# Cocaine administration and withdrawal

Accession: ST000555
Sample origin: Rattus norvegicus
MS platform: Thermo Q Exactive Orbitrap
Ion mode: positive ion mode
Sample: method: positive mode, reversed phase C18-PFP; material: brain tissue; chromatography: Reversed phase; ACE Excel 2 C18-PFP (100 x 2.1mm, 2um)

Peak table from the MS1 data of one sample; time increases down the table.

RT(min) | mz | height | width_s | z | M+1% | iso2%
6.26 | 320.0 | 3.2e4 | 6 | - | - | -
6.26 | 292.9 | 3.1e4 | 9 | - | - | -
6.26 | 301.9 | 3.1e4 | 4 | - | - | -
6.26 | 775.6 | 2.7e4 | 4 | - | - | -
6.27 | 116.2 | 1.1e5 | 6 | - | - | -
6.27 | 132.2 | 9.2e4 | 11 | - | - | -
6.27 | 303.8 | 4.7e4 | 4 | - | - | -
6.27 | 220.1 | 4.5e4 | 8 | - | - | -
6.27 | 221.1 | 4.3e4 | 12 | - | - | -
6.27 | 297.0 | 3.6e4 | 16 | - | - | -
6.27 | 128.2 | 3.4e4 | 9 | - | - | -
6.27 | 293.9 | 3.0e4 | 11 | - | - | -
6.27 | 930.5 | 2.7e4 | 5 | - | - | -
6.27 | 291.9 | 2.7e4 | 5 | - | - | -
6.27 | 305.1 | 2.7e4 | 4 | - | - | -
6.28 | 183.0 | 6.4e4 | 6 | - | - | -
6.28 | 123.2 | 3.9e4 | 7 | - | - | -
6.28 | 334.9 | 3.1e4 | 5 | - | - | -
6.28 | 307.0 | 2.9e4 | 9 | - | - | -
6.28 | 311.0 | 2.7e4 | 15 | - | - | -
6.28 | 295.8 | 5.4e4 | 7 | - | - | -
6.28 | 184.1 | 4.3e4 | 18 | - | - | -
6.28 | 218.1 | 3.5e4 | 19 | - | - | -
6.28 | 302.9 | 2.8e4 | 10 | - | - | -
6.29 | 224.0 | 4.7e4 | 18 | - | - | -
6.29 | 280.0 | 3.0e4 | 19 | - | - | -
6.29 | 294.9 | 9.5e4 | 5 | - | - | -
6.29 | 246.0 | 3.7e4 | 6 | - | - | -
6.29 | 297.9 | 3.4e4 | 8 | - | - | -
6.31 | 95.7 | 1.0e5 | 5 | - | - | -
6.31 | 193.3 | 4.7e4 | 17 | - | - | -
6.32 | 308.9 | 3.3e4 | 18 | - | - | -
6.34 | 98.0 | 5.1e4 | 13 | - | - | -
6.34 | 188.0 | 4.4e4 | 19 | - | - | -
6.34 | 309.8 | 3.1e4 | 18 | - | - | -
6.38 | 95.4 | 6.4e4 | 7 | - | - | -
6.45 | 210.8 | 7.9e4 | 25 | - | - | -
6.45 | 259.9 | 3.2e4 | 31 | - | - | -
6.65 | 151.1 | 9.6e4 | 30 | - | - | -
6.66 | 96.2 | 5.0e4 | 3 | - | - | -
